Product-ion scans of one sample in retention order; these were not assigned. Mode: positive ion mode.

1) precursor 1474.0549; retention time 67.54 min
106.8486 7
256.9587 13
271.1600 6
274.9685 100
323.7269 6
430.7485 6
506.0730 7
553.9784 7
575.5063 12
604.5270 8
624.6284 7
690.1459 6
870.9482 6
1072.6801 8
1262.7760 10
1268.1525 10
1280.3555 6
1298.4988 15

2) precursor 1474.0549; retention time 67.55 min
575.6571 19
576.6290 24
604.6099 19
625.6802 25
849.6152 80
850.5597 51
851.5145 38
871.6141 28
872.5027 60
873.5778 35
875.5651 18
876.6532 27
877.5551 51
878.5259 33
897.7416 39
898.6138 23
899.6216 100
900.6726 91

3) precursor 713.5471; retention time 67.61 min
197.1140 100
211.0410 6
269.2300 8
271.2816 6
461.4315 13
477.4425 8
503.5050 9
529.5703 13
549.3694 7
575.4734 9
603.5892 11
629.6573 6
630.7657 11
631.6731 11
681.5605 21
694.8542 8
695.6736 45
696.6577 11

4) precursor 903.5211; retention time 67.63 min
177.9743 5
184.0729 2
244.0372 5
245.0431 2
246.0370 28
249.1118 6
312.1041 1
314.0992 12
356.0161 2
357.0213 1
358.0160 17
360.0319 1
381.1549 2
382.1614 2
426.0791 3
463.1227 5
871.4990 2
903.5256 100

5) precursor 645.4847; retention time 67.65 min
182.1102 5
189.1443 5
197.0346 100
237.2770 5
285.2200 5
393.3968 14
435.4215 6
449.4740 5
461.4791 16
495.2788 5
521.3702 8
535.5154 8
549.3184 10
563.4048 11
575.5694 9
589.4586 7
613.4744 9
627.4376 19

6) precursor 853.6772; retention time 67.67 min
254.1136 25
352.1851 100
467.5465 49
515.3178 28
570.5565 52
623.5709 51
630.7214 24
637.3630 41
696.7510 37
725.0647 50
741.6267 40
755.6843 24
776.7300 53
794.4200 38
818.9912 61
835.9889 41

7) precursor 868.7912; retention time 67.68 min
261.2202 11
387.4265 9
393.1964 9
489.1886 8
508.4485 13
573.4365 17
586.2908 16
614.7694 23
633.6558 7
720.1475 45
726.9473 18
758.9584 23
796.6385 25
833.8777 14
839.0911 18
851.0253 100
852.0575 62

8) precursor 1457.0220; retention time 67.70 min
578.5076 18
579.7039 23
580.6733 21
604.6324 39
607.5742 23
834.6229 19
851.5527 45
852.4822 67
853.5488 33
854.5634 75
857.6964 16
878.5146 40
879.5715 66
880.5994 100
881.5637 54
1369.2490 18
1383.3494 21
1429.2534 34

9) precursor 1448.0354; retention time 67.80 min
548.4288 37
575.4973 45
577.7072 36
827.5518 27
845.6643 33
847.4209 28
849.3425 99
851.6793 58
871.5670 79
872.5479 28
873.4662 74
874.5021 35
875.6196 43
898.6821 32
899.5625 100
900.6964 93
1346.1692 28
1430.4813 66

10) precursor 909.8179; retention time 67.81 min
649.6142 13
650.5347 19
655.4275 12
692.7670 12
719.9772 20
728.9213 20
741.4585 15
826.3684 14
847.0021 19
864.7158 47
867.8964 22
868.8607 16
881.5425 100
891.0396 12
892.0117 54
892.8463 53
893.9808 13
895.8867 17

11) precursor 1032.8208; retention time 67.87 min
585.6530 42
602.7472 51
603.6138 27
606.6848 52
613.7733 74
614.5914 92
616.6637 34
617.5505 23
634.5607 36
643.7155 26
792.7981 35
838.6042 28
840.4556 25
960.9031 66
962.6707 27
1002.0674 34
1014.2629 100
1015.3231 27

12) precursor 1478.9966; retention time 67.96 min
95.0855 6
176.9921 4
256.9581 11
265.2514 6
274.9688 100
275.9720 4
601.5179 18
602.5211 14
603.5338 21
604.5354 14

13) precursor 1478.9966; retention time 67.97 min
577.5533 6
601.5565 36
602.5385 13
603.5503 33
604.5959 14
627.6717 8
851.5293 20
852.4542 10
859.6060 7
874.7695 9
875.5642 100
876.5986 48
877.5731 98
878.5454 40
879.5970 6
900.6265 10
901.6213 26
902.5315 12

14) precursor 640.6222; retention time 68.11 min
283.3406 9
564.7993 6
580.6536 5
622.7093 100
623.7662 8

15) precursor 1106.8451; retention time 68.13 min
496.3829 49
498.4462 16
502.4677 20
526.4841 50
643.0270 17
777.4421 64
778.5287 100
802.4639 72
820.6816 80
901.8671 22
923.9493 22
971.8398 18
1047.0643 23
1047.8518 62
1069.0891 17
1070.9930 20
1088.8000 70
1089.5627 23

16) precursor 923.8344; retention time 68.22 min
290.8206 4
449.4406 4
595.5112 5
649.6104 100
650.6078 25
784.0005 6
797.9075 6
848.0189 5
864.2861 8
866.1736 10
878.0010 4
878.9631 6
888.0758 10
894.6716 5
905.7539 30
906.4266 7
908.3175 12

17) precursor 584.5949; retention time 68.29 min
108.0809 21
115.0750 19
137.1259 19
183.9185 18
220.0880 100
259.9386 20
283.7805 18
374.8710 20
391.9789 18
432.4540 43
513.2383 19
566.5652 56

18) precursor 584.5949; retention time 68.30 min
165.0755 24
176.2240 21
179.1642 58
233.2540 37
280.9745 12
361.1945 16
397.4354 25
443.5035 28
456.4249 27
493.5224 13
505.9286 14
511.8044 22
521.5916 43
525.3642 48
527.6331 17
548.7557 100
566.6536 23
567.4731 28

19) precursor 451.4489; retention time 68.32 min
377.3945 10
379.4118 6
397.4173 100

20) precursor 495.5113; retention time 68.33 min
257.3253 7
271.2263 10
297.3361 5
299.3280 5
313.3646 4
327.4017 5
341.3189 5
383.4236 9
425.5148 8
439.2458 100
440.2101 18
495.5155 33

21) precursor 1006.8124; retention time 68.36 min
425.2609 30
478.3604 31
521.4618 36
586.6138 26
588.6116 54
604.6780 43
622.7615 26
768.9172 42
886.7002 38
922.0017 46
936.4557 28
947.9828 55
951.5422 45
964.0658 40
971.0619 32
979.3323 41
988.0914 84
989.0609 100

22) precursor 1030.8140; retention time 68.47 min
264.2758 6
612.7339 7
846.9539 16
969.9380 14
970.9232 100
971.8228 5
1012.5378 6

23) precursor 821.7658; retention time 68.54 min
101.9852 14
104.0803 19
108.9738 17
115.0023 18
167.9802 33
184.0724 100
215.1270 23
295.1093 19
315.3008 18
349.1032 16
377.7431 19
465.5555 23
678.6373 16
785.7028 38

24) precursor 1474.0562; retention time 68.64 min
575.6516 39
576.6733 19
604.6045 18
849.5264 83
850.5450 53
851.5620 34
852.6897 23
871.5754 74
872.6051 54
873.6085 41
874.6246 24
877.5770 63
878.5883 41
881.5792 23
897.5267 38
898.5988 29
899.5901 100
900.6555 98

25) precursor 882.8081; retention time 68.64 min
167.1459 23
184.0728 91
204.8236 17
210.8072 21
228.1941 25
250.1645 24
275.0537 22
294.3126 21
462.8653 21
507.5086 24
741.4344 52
795.4847 100
821.9830 26
864.8711 42

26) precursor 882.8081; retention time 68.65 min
278.8908 21
566.3575 22
615.6570 21
616.4341 42
665.8171 18
684.6471 43
700.7374 26
745.8280 24
761.0123 18
768.8488 22
795.6476 100
841.1616 22
851.7913 16
859.9231 16
863.9631 31
865.0538 85
865.7788 47
874.2938 46

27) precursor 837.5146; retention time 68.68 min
184.0277 12
339.9731 10
341.1349 6
445.4710 23
446.4816 50
447.1276 4
463.5040 34
464.5143 100
652.5577 7
653.5585 37
655.8160 5
761.6581 13
779.6476 6
791.6730 20
795.8385 8
819.9133 5
820.8160 14
821.6285 23

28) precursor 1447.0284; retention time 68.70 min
575.4881 20
576.5272 36
795.6957 15
819.7518 21
823.6311 16
849.4286 79
850.7266 62
856.6395 15
871.5485 86
872.5209 100
895.7532 17
897.3632 16
898.5518 50
899.5691 18
900.5842 23
1190.7822 17
1363.2192 15
1428.8175 55

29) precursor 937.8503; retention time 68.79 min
320.2234 18
514.7502 17
527.7288 17
599.5702 26
685.7638 19
726.9741 19
729.6464 57
745.2324 17
765.6261 24
852.1177 31
852.7399 34
865.8325 27
878.8267 29
891.8186 28
909.0651 54
910.2104 89
919.2365 100
920.0610 49

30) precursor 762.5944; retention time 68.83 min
184.0039 100
184.9706 9

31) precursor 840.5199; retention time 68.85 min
208.0081 8
446.4415 5
447.5313 5
463.4858 11
464.4075 27
465.4642 10
655.5731 100
657.4390 4
699.7172 12
781.3719 7
782.6554 8
793.6801 7
797.8728 4
822.7253 15
823.6331 17

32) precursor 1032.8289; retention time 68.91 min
239.3011 9
264.2272 67
265.2310 37
384.3097 9
401.4288 14
504.4260 9
586.7031 16
587.7125 23
588.7349 8
612.6639 45
613.6877 100
614.6742 19
615.7745 16
630.7492 8
631.7741 22
768.6244 25
972.6766 15
1014.1179 8

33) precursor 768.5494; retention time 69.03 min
341.3186 5
606.7833 5
627.5695 100
709.4237 4
725.5508 7

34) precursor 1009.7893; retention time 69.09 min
124.9997 5
184.0728 100
185.0764 26
186.0772 13

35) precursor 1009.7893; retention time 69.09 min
314.3752 13
478.4055 35
479.5179 18
630.7174 17
635.8563 22
681.6984 19
769.6931 19
852.9653 15
949.1320 29
951.2903 22
953.7993 22
963.0365 20
965.1010 18
966.1097 55
973.3702 25
991.1433 100
991.9650 92
993.0648 28

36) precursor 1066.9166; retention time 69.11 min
341.2767 9
423.4090 14
653.8223 13
686.7491 11
699.0083 19
782.9011 12
836.4854 14
892.9927 14
917.0508 12
979.0000 27
1004.0433 23
1005.2444 31
1007.1788 20
1008.1790 53
1012.8977 17
1023.7681 27
1048.9984 100
1050.2859 25

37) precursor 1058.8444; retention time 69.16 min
435.2432 8
436.1486 6
651.5928 5
729.4830 43
730.5734 100
801.5272 7
802.5350 22
820.7700 5

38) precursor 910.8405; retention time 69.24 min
355.4109 25
379.2412 25
401.2882 29
451.4915 23
489.3586 26
527.6639 39
626.6064 17
629.9573 24
658.4424 64
675.2665 44
749.7067 17
782.9830 29
824.1171 31
831.8341 26
849.9248 21
874.8488 27
892.1516 73
892.9863 100

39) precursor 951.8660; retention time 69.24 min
93.0809 41
95.0855 86
97.1005 60
109.1005 51
141.1539 40
169.8675 41
195.9273 47
263.2836 43
311.2334 100
473.2367 40
537.1300 42
561.6674 42
583.2700 42
622.4854 49
623.4985 54
646.4802 52
900.0848 44
924.4982 51

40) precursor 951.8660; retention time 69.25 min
567.7745 12
621.5920 23
622.6320 100
623.5690 36
624.5720 31
625.5646 13
645.5272 73
646.5344 52
647.6464 44
668.8705 13
693.6306 19
694.5651 36
695.4696 12
830.2728 12
913.4254 14
921.1403 12
933.7281 45
934.9980 11

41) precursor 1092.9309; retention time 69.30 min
409.5038 11
451.5001 17
521.7698 15
648.7349 14
651.5645 10
707.7802 15
861.9220 29
903.9335 18
940.0868 12
950.8440 23
952.1582 18
1005.0890 10
1019.0217 11
1033.6176 25
1074.0859 10
1075.0084 100
1075.8960 17
1076.5765 15

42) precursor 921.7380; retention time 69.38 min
213.2455 14
349.1273 21
515.8204 39
521.4060 58
625.8118 100
637.2770 30
648.8955 30
669.4105 17
673.6246 19
733.3912 49
809.6693 22
867.1359 21
893.9984 72
903.1581 54
903.8184 29
904.4470 37
915.2129 28

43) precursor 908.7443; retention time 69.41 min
191.1725 10
283.2108 31
311.2937 20
355.2024 25
430.1069 26
430.8207 21
438.6922 17
450.3373 17
625.7174 12
656.6354 14
767.7303 15
793.5923 13
848.9833 14
849.8542 46
870.8967 30
889.9597 80
890.9747 100
891.9746 22

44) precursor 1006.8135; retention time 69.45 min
264.1777 36
476.3475 31
478.4930 32
554.5483 35
586.8608 30
595.0042 35
768.3181 48
888.6589 34
929.8781 32
946.9213 74
947.9631 40
969.1587 40
969.9513 37
970.9760 57
972.3331 66
987.8833 100
989.0114 55
990.1151 60

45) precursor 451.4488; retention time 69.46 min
377.3957 13
379.4279 7
397.4215 100

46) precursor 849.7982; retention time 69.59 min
302.1747 2
395.4058 2
471.5189 3
507.7867 3
570.5364 3
575.6437 7
593.4086 3
595.3851 3
621.5836 3
636.6332 3
725.5940 4
726.5691 4
751.7646 4
762.2885 3
791.9391 3
808.6378 3
831.8600 8
849.7933 100

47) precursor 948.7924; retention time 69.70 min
255.1685 26
465.5435 24
467.4435 23
534.5740 36
561.8693 33
602.7255 49
621.6527 60
626.6040 100
627.6261 73
641.8199 26
644.5637 26
645.8522 71
705.8562 26
796.7289 33
842.9712 23
920.8597 35
930.6417 60
931.7246 47

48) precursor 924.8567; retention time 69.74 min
597.5262 16
598.5539 7
599.6442 4
621.5282 100
622.5520 50
645.6184 7
646.5847 4
669.5727 48
670.6002 27
908.0854 5
909.0583 7

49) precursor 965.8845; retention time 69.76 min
466.3784 40
485.4993 75
564.0366 34
628.5293 33
656.7153 44
657.7538 40
743.9148 40
813.8140 31
816.1683 51
868.2111 73
879.6689 38
904.0483 68
906.0565 55
923.2827 77
935.0601 35
937.3997 60
947.1060 100
948.0182 92

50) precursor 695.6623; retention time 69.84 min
311.3261 10
385.2921 5
393.2727 5
437.6695 5
472.5440 5
552.5919 7
571.7787 4
597.4677 5
605.8817 6
635.4772 5
637.5928 5
639.5421 8
650.6388 15
659.7512 5
677.7737 48
678.5734 22
679.6190 13
695.6528 100

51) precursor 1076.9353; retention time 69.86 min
264.2394 11
267.2850 10
411.2979 13
429.2746 25
602.6957 8
618.6218 5
630.6357 100
632.7293 10
648.6567 32
658.7538 5
1017.8759 7
1059.0039 7

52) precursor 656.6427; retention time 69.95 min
189.1550 14
203.1757 22
213.1843 19
214.2199 14
241.1791 56
242.2326 41
243.3034 21
341.3155 17
371.3614 28
372.3789 23
452.5224 81
466.4967 26
467.5551 39
480.6700 40
481.6694 70
638.6941 100
639.6365 79
640.7465 21

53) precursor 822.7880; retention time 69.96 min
95.0850 73
106.9924 34
109.1015 84
121.1017 61
132.9693 38
138.1249 36
184.0728 100
210.2283 47
304.8957 39
310.7520 45
314.2749 53
448.1122 39
481.7155 42
524.4665 56
550.4853 67
551.4948 83
577.5120 87
623.5103 45

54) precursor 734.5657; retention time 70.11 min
183.9971 100
185.0481 6

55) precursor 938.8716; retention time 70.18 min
290.2955 19
291.1997 34
315.3629 18
347.3756 24
542.7146 17
555.4122 19
631.9945 32
635.5612 18
654.4814 16
657.6874 23
669.5345 27
711.8921 17
852.3850 26
857.0593 43
881.7397 35
903.8104 22
920.0771 100
921.1222 39

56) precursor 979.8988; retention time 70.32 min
649.5890 34
650.5762 100
651.5925 40
673.6298 22
674.6250 62
675.6773 21
693.5669 29
694.5642 84
695.5918 31
696.5782 8

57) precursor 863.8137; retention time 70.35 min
202.1765 5
479.4942 5
481.5725 6
499.5425 7
514.6193 6
523.6010 6
525.4894 7
533.7263 7
551.5120 8
553.6226 5
554.3363 7
569.5471 5
669.4764 5
723.6837 5
776.4602 7
820.6926 6
845.9482 15
863.8154 100

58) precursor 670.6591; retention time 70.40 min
207.0282 7
239.0373 8
347.2118 13
383.2070 6
385.2943 13
416.9922 5
418.3982 9
425.4615 11
452.7301 7
484.5925 5
558.5865 16
572.5518 5
610.5832 12
613.6622 28
615.4856 23
652.5833 100
653.6819 33
666.0105 21

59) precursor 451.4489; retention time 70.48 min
377.4213 17
379.4560 8
397.4439 100

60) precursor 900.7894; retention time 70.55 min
287.2506 4
288.2337 5
577.6339 33
578.6166 96
579.5823 89
600.6077 13
601.5858 14
626.5923 13
627.5883 16
865.9131 6
882.8483 11
883.8379 100

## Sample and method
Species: Mus musculus
Instrument: LTQ Orbitrap Velos
Treatment: wild-type West Nile virus
Material: brain cortex
Method: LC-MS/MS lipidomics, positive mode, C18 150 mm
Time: 2 days
Strain: C57BL/6J
Extract: MPLEx chloroform/methanol, lipid phase
Data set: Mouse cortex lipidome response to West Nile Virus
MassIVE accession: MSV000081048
